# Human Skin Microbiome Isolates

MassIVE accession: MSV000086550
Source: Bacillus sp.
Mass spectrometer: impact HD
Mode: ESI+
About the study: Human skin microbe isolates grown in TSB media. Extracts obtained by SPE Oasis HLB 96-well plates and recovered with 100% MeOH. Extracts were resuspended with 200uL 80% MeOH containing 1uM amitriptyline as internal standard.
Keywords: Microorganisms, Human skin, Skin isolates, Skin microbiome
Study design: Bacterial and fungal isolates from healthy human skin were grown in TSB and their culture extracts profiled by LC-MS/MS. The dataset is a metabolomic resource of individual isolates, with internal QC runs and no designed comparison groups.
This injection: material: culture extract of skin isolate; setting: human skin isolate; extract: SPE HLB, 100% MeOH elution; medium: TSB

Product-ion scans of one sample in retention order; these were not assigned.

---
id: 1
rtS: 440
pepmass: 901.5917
productMz: [299.248, 347.085, 365.101, 645.347, 646.351, 647.351, 659.364, 660.371, 901.591]
h: [1, 1, 1, 8, 2, 1, 3, 1, 100]

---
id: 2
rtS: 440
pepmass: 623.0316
productMz: [245.923, 287.935, 289.932, 291.929, 331.944, 351.951, 353.947, 373.958, 393.964, 413.971, 415.967, 455.985, 475.991, 477.986, 540.004, 541.007, 558.016, 623.031]
h: [4, 5, 8, 5, 13, 12, 4, 5, 24, 15, 13, 22, 24, 38, 100, 10, 33, 75]

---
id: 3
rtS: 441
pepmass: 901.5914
productMz: [299.247, 313.266, 645.347, 646.349, 659.362, 660.366, 901.592]
h: [1, 1, 9, 3, 4, 2, 100]

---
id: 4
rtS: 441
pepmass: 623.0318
productMz: [287.938, 289.930, 291.926, 331.945, 351.950, 373.952, 393.964, 395.960, 413.972, 415.965, 455.983, 457.977, 475.989, 477.985, 540.003, 541.007, 558.014, 623.031]
h: [6, 9, 5, 9, 11, 5, 25, 6, 15, 14, 23, 7, 25, 41, 100, 9, 36, 91]

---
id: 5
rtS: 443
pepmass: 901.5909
productMz: [299.247, 313.264, 347.084, 405.131, 645.347, 646.349, 647.352, 659.362, 660.361, 901.591]
h: [1, 1, 1, 1, 8, 3, 1, 4, 1, 100]

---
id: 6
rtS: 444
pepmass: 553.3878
productMz: [69.039, 81.045, 95.059, 123.018, 123.093, 243.221, 299.248, 300.248, 313.172, 313.263, 314.174, 315.160, 537.487, 538.477, 550.626, 551.360, 551.630, 553.383]
h: [5, 6, 6, 8, 5, 6, 93, 10, 47, 81, 8, 8, 22, 6, 100, 14, 54, 25]

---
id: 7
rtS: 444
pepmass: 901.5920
productMz: [127.016, 299.251, 313.264, 645.346, 646.350, 647.352, 659.361, 660.369, 661.376, 901.592]
h: [1, 1, 1, 10, 3, 1, 4, 2, 1, 100]

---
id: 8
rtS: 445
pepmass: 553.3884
productMz: [179.047, 267.108, 298.333, 299.247, 300.254, 313.169, 313.263, 314.177, 314.269, 315.176, 537.491, 550.357, 550.546, 550.624, 551.284, 551.358, 551.628, 553.390]
h: [3, 4, 6, 41, 6, 14, 38, 4, 4, 3, 11, 4, 4, 100, 4, 8, 42, 8]

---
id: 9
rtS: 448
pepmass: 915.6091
productMz: [200.937, 237.088, 300.251, 347.088, 645.344, 646.348, 673.391, 913.815, 915.608]
h: [1, 1, 2, 2, 7, 3, 2, 1, 100]

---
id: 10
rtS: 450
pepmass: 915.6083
productMz: [299.248, 300.248, 327.281, 365.100, 645.345, 646.346, 673.376, 674.390, 915.607]
h: [1, 1, 1, 1, 7, 2, 3, 1, 100]

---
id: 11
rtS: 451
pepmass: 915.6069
productMz: [226.934, 299.248, 405.133, 552.510, 645.349, 646.350, 647.350, 673.377, 674.377, 675.367, 915.608]
h: [1, 1, 1, 1, 7, 3, 1, 5, 1, 1, 100]

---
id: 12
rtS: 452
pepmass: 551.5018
productMz: [158.945, 181.068, 221.102, 226.939, 229.141, 235.113, 251.071, 251.110, 307.141, 309.157, 549.257, 549.296, 549.340, 549.393, 551.503]
h: [35, 34, 31, 33, 72, 28, 28, 29, 34, 32, 39, 51, 74, 39, 100]

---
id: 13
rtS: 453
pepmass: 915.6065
productMz: [299.251, 327.278, 645.347, 646.352, 647.348, 673.379, 674.384, 915.607]
h: [1, 1, 8, 2, 1, 3, 1, 100]

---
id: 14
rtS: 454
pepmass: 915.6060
productMz: [124.063, 145.030, 327.279, 645.349, 646.357, 647.358, 659.360, 673.381, 674.385, 913.515, 915.606]
h: [1, 1, 1, 8, 3, 1, 1, 3, 2, 1, 100]

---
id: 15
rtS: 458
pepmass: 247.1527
productMz: [107.036, 124.064, 125.066, 148.065, 165.094]
h: [11, 100, 5, 23, 8]

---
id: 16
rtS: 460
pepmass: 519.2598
productMz: [90.950, 132.966, 457.306, 516.287, 516.368, 516.423, 516.448, 517.326, 517.366, 517.482, 519.259]
h: [4, 4, 4, 4, 6, 4, 5, 9, 21, 11, 100]

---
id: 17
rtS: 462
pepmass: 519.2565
productMz: [90.948, 158.948, 163.050, 417.312, 517.301, 517.370, 517.462, 519.258]
h: [4, 4, 3, 3, 4, 22, 8, 100]

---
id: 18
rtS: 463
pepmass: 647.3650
productMz: [90.950, 123.020, 132.966, 237.089, 348.170, 441.286, 587.489, 644.400, 644.443, 645.455, 645.553, 647.364]
h: [1, 2, 2, 1, 1, 1, 1, 1, 1, 1, 3, 100]

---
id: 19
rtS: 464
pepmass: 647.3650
productMz: [64.948, 123.017, 158.944, 226.936, 385.232, 441.288, 442.297, 608.419, 644.532, 645.330, 645.468, 645.538, 647.364]
h: [1, 1, 2, 1, 1, 1, 1, 1, 1, 1, 1, 2, 100]

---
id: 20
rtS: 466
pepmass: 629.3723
productMz: [134.981, 158.944, 175.016, 226.937, 283.114, 329.152, 343.210, 575.527, 627.351, 627.410, 627.528, 627.578, 629.375]
h: [7, 5, 6, 6, 5, 6, 6, 4, 8, 6, 17, 7, 100]

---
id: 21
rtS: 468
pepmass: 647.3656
productMz: [123.018, 158.942, 175.013, 181.061, 226.937, 307.142, 423.220, 585.519, 608.418, 609.422, 645.329, 645.429, 645.475, 645.550, 647.363]
h: [3, 5, 3, 5, 7, 4, 3, 5, 15, 5, 5, 5, 9, 7, 100]

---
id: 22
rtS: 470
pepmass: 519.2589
productMz: [90.950, 158.944, 315.181, 385.082, 459.305, 516.369, 517.270, 517.366, 517.431, 519.258]
h: [3, 5, 3, 3, 3, 3, 3, 12, 3, 100]

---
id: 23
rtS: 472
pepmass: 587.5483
productMz: [132.969, 158.941, 181.062, 216.904, 253.089, 418.248, 474.311, 519.260, 520.259, 521.253, 530.375, 585.335, 585.472, 585.520, 587.549]
h: [2, 3, 2, 2, 2, 3, 3, 21, 6, 2, 2, 2, 3, 4, 100]

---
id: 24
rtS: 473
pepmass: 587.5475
productMz: [123.021, 223.082, 294.094, 474.304, 475.313, 497.283, 519.258, 520.266, 521.264, 579.917, 585.246, 585.324, 585.394, 585.449, 585.521, 587.547]
h: [2, 3, 2, 5, 2, 4, 25, 12, 2, 3, 2, 2, 3, 10, 5, 100]

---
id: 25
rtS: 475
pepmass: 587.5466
productMz: [90.949, 209.930, 437.208, 474.315, 497.273, 519.258, 520.259, 521.263, 584.617, 585.366, 585.452, 585.517, 587.548]
h: [3, 2, 2, 3, 3, 21, 10, 3, 2, 4, 11, 4, 100]

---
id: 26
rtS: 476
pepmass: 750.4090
productMz: [88.084, 685.433, 709.382, 710.384, 711.383, 712.384, 713.386]
h: [5, 5, 100, 48, 51, 20, 4]

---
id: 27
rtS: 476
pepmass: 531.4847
productMz: [102.104, 104.968, 123.016, 158.944, 293.127, 529.286, 529.407, 531.485]
h: [3, 3, 4, 8, 2, 3, 5, 100]

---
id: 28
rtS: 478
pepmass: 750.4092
productMz: [88.086, 226.935, 311.281, 685.438, 709.383, 710.386, 711.383, 712.384, 713.384]
h: [8, 3, 3, 5, 100, 51, 47, 22, 3]

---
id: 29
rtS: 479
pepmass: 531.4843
productMz: [90.949, 158.945, 172.962, 184.873, 226.937, 529.305, 529.401, 531.484]
h: [10, 9, 5, 5, 9, 7, 6, 100]

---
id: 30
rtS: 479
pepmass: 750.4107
productMz: [88.086, 283.252, 686.441, 709.381, 710.386, 711.383, 712.384, 713.380]
h: [7, 5, 3, 100, 47, 60, 20, 4]

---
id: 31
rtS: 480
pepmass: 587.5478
productMz: [172.999, 282.267, 345.228, 437.194, 497.273, 519.261, 520.263, 526.890, 584.418, 584.505, 585.330, 585.443, 587.546]
h: [2, 2, 3, 2, 3, 18, 15, 2, 2, 3, 3, 12, 100]

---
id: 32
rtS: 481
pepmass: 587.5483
productMz: [90.951, 123.019, 132.963, 176.995, 197.060, 198.065, 200.934, 209.063, 253.087, 263.112, 355.919, 519.256, 520.260, 521.260, 558.020, 585.445, 585.516, 587.548]
h: [3, 4, 3, 3, 3, 2, 3, 2, 3, 2, 3, 27, 11, 4, 3, 11, 7, 100]

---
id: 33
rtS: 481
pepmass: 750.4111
productMz: [88.086, 226.935, 240.952, 283.253, 311.287, 653.311, 685.439, 693.343, 709.384, 710.387, 711.382, 712.380]
h: [14, 8, 4, 7, 8, 3, 6, 3, 100, 51, 57, 25]

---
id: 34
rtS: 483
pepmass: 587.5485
productMz: [90.950, 123.015, 196.976, 486.304, 497.269, 519.255, 520.263, 521.264, 585.291, 585.446, 585.525, 587.545]
h: [4, 3, 4, 3, 3, 28, 10, 3, 3, 28, 7, 100]

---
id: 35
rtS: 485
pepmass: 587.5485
productMz: [123.017, 158.942, 176.994, 184.873, 193.066, 197.061, 251.113, 315.185, 343.215, 519.256, 520.257, 584.475, 584.517, 585.442, 585.512, 587.547]
h: [3, 5, 2, 4, 3, 4, 2, 3, 3, 22, 8, 3, 2, 22, 5, 100]

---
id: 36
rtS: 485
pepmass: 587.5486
productMz: [123.018, 197.062, 216.910, 285.070, 497.272, 519.259, 520.263, 521.269, 585.401, 585.449, 587.547]
h: [4, 3, 2, 2, 3, 22, 9, 3, 2, 31, 100]

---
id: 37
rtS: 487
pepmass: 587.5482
productMz: [90.952, 125.001, 158.946, 161.001, 209.061, 226.935, 235.084, 497.272, 519.258, 520.262, 525.367, 529.376, 585.286, 585.355, 585.449, 585.517, 587.548]
h: [4, 2, 2, 4, 2, 3, 3, 5, 24, 12, 3, 6, 3, 4, 55, 4, 100]

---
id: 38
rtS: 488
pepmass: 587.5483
productMz: [90.952, 158.944, 385.171, 471.348, 519.257, 520.259, 521.266, 529.385, 584.296, 585.449, 585.523, 587.546]
h: [3, 3, 3, 2, 26, 5, 6, 5, 4, 62, 5, 100]

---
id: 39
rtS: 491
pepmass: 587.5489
productMz: [104.969, 123.018, 132.964, 172.962, 175.017, 177.070, 200.939, 217.031, 269.128, 331.104, 497.269, 519.259, 520.259, 529.387, 584.484, 585.448, 585.525, 587.548]
h: [3, 3, 6, 3, 2, 3, 3, 2, 2, 2, 4, 31, 7, 3, 2, 56, 9, 100]

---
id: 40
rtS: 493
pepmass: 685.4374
productMz: [683.423, 685.437]
h: [1, 100]

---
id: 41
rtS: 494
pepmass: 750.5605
productMz: [88.085, 89.089, 90.951, 158.943, 226.935, 240.953, 387.144, 409.210, 575.466, 685.435, 686.441, 687.445, 709.381, 710.391, 711.383, 712.389, 747.511, 748.584]
h: [89, 10, 7, 6, 14, 17, 5, 5, 5, 100, 21, 8, 9, 8, 7, 6, 7, 7]

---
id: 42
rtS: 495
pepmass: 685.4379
productMz: [685.437]
h: [100]

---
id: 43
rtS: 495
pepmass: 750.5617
productMz: [88.085, 89.089, 158.944, 172.962, 226.934, 685.437, 686.441, 687.442, 709.380]
h: [100, 8, 3, 3, 6, 83, 25, 7, 4]

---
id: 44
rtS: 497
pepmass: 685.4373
productMz: [685.437]
h: [100]

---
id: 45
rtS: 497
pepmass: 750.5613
productMz: [88.085, 89.088, 226.937, 240.952, 685.437, 686.442, 687.449]
h: [100, 7, 4, 4, 83, 28, 4]

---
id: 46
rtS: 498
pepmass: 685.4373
productMz: [685.437]
h: [100]

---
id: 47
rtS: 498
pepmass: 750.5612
productMz: [88.085, 89.088, 685.437, 686.439, 687.443]
h: [100, 5, 84, 31, 4]

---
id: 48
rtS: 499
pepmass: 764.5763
productMz: [101.045, 102.102, 103.106, 685.434]
h: [23, 100, 10, 5]

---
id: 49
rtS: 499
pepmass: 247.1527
productMz: [107.036, 124.064, 125.066, 148.067, 165.096, 189.094]
h: [11, 100, 11, 26, 7, 4]

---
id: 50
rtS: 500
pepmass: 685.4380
productMz: [685.438]
h: [100]

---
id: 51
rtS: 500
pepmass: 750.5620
productMz: [88.085, 89.088, 685.439, 686.444, 687.440]
h: [100, 5, 90, 25, 5]

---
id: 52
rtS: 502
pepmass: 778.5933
productMz: [116.120, 117.123, 118.099]
h: [100, 10, 14]

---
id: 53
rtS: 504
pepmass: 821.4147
productMz: [685.437, 686.440, 687.441]
h: [100, 50, 12]

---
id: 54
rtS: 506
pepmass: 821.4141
productMz: [685.436, 686.439, 687.442]
h: [100, 49, 11]

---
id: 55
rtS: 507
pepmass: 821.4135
productMz: [685.436, 686.439, 687.447]
h: [100, 47, 11]

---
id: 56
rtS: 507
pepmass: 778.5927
productMz: [74.067, 116.119, 117.123, 118.099]
h: [3, 100, 10, 12]

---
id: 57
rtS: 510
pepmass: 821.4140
productMz: [158.171, 685.436, 686.442, 687.444]
h: [3, 100, 41, 13]

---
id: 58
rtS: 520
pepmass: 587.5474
productMz: [90.949, 132.963, 158.945, 317.195, 519.260, 520.265, 521.266, 579.924, 584.341, 585.469, 585.529, 587.547]
h: [5, 3, 3, 3, 39, 10, 4, 3, 3, 5, 21, 100]

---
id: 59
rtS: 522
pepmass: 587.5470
productMz: [158.943, 161.002, 175.012, 437.181, 497.276, 519.258, 520.265, 521.267, 584.519, 585.296, 585.410, 585.528, 587.546]
h: [11, 3, 3, 3, 4, 40, 13, 4, 4, 5, 3, 26, 100]

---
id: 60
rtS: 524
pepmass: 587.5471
productMz: [123.020, 132.966, 158.944, 176.049, 176.998, 177.029, 193.062, 227.072, 325.150, 437.184, 497.268, 498.275, 519.259, 520.264, 585.298, 585.406, 585.530, 587.547]
h: [4, 6, 8, 4, 4, 4, 4, 5, 4, 4, 4, 4, 42, 19, 6, 5, 43, 100]

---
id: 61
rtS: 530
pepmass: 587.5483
productMz: [90.952, 132.966, 134.981, 343.214, 519.258, 520.258, 585.276, 585.441, 585.531, 587.548]
h: [5, 3, 3, 3, 47, 16, 3, 4, 28, 100]

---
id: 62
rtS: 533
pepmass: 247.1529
productMz: [83.033, 107.035, 124.063, 125.067, 148.066, 165.094]
h: [4, 6, 100, 6, 18, 13]

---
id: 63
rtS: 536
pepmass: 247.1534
productMz: [83.036, 107.036, 124.064, 125.066, 148.066, 165.094, 189.096]
h: [5, 10, 100, 7, 25, 14, 4]

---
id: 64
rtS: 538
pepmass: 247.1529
productMz: [83.032, 107.035, 124.064, 125.066, 148.065, 165.095]
h: [6, 11, 100, 4, 26, 9]

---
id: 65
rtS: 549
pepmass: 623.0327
productMz: [158.944, 200.934, 226.933, 269.925, 331.941, 351.949, 371.965, 393.963, 413.972, 415.967, 455.984, 475.987, 477.986, 540.004, 541.006, 558.019, 621.361, 623.031]
h: [12, 27, 10, 8, 14, 7, 7, 21, 13, 18, 15, 19, 38, 100, 15, 37, 7, 93]

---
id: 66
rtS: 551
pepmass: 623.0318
productMz: [125.970, 158.944, 200.935, 226.938, 331.946, 351.958, 353.946, 393.961, 413.976, 415.965, 455.983, 457.979, 475.988, 477.990, 540.003, 541.003, 558.015, 623.032]
h: [8, 9, 19, 8, 16, 9, 9, 30, 18, 20, 24, 9, 23, 47, 100, 18, 35, 94]

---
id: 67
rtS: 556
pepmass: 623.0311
productMz: [158.944, 200.936, 214.953, 216.908, 226.937, 287.936, 331.947, 393.964, 413.967, 415.968, 455.985, 457.976, 475.991, 477.984, 540.004, 541.007, 558.015, 623.032]
h: [9, 11, 10, 8, 20, 8, 11, 24, 12, 12, 18, 9, 23, 31, 100, 11, 31, 84]

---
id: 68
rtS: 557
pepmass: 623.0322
productMz: [158.943, 200.935, 214.953, 216.908, 226.936, 331.943, 351.954, 393.965, 413.971, 415.965, 455.984, 457.981, 475.990, 477.985, 540.003, 541.005, 558.014, 623.032]
h: [10, 10, 12, 8, 12, 11, 9, 17, 14, 16, 19, 8, 23, 41, 100, 11, 32, 82]

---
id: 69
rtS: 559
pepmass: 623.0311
productMz: [200.936, 289.934, 290.915, 331.946, 351.954, 373.957, 393.963, 395.959, 413.971, 415.967, 455.982, 457.980, 475.989, 477.985, 540.003, 541.006, 558.014, 623.032]
h: [9, 7, 6, 11, 12, 6, 22, 6, 16, 14, 23, 6, 28, 40, 100, 7, 38, 93]

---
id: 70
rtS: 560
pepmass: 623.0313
productMz: [125.968, 287.937, 289.931, 331.945, 333.941, 351.951, 353.949, 393.962, 413.971, 415.965, 455.982, 457.980, 475.990, 477.986, 540.004, 541.006, 558.016, 623.031]
h: [5, 6, 10, 15, 6, 12, 7, 23, 18, 16, 21, 5, 29, 42, 100, 11, 35, 77]

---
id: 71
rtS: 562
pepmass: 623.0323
productMz: [269.925, 274.921, 289.931, 290.915, 329.950, 331.945, 351.951, 393.963, 413.972, 415.966, 455.983, 457.977, 475.989, 477.986, 540.004, 541.007, 558.014, 623.031]
h: [7, 5, 9, 6, 6, 16, 10, 22, 17, 14, 21, 7, 24, 35, 100, 8, 31, 72]

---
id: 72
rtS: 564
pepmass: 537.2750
productMz: [70.036, 84.052, 115.061, 120.057, 129.079, 136.053, 166.067, 169.113, 171.059, 197.111, 226.140, 240.119, 263.127, 264.128, 326.162, 355.190, 371.167, 389.178]
h: [26, 25, 11, 25, 34, 27, 16, 21, 12, 24, 29, 14, 100, 17, 11, 9, 12, 23]

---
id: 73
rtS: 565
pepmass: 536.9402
productMz: [70.035, 84.053, 86.069, 120.057, 129.079, 136.052, 169.113, 171.058, 181.113, 197.110, 209.075, 217.117, 226.139, 240.120, 245.113, 263.127, 264.133, 371.169]
h: [17, 16, 11, 15, 47, 15, 35, 13, 13, 11, 12, 14, 26, 16, 18, 100, 14, 20]

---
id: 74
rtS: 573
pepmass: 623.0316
productMz: [125.969, 269.924, 289.933, 311.937, 331.945, 351.952, 373.957, 393.964, 413.971, 415.967, 455.983, 457.980, 475.990, 477.986, 540.004, 541.006, 558.015, 623.031]
h: [4, 4, 7, 4, 13, 10, 4, 24, 15, 13, 19, 6, 22, 38, 100, 10, 33, 78]
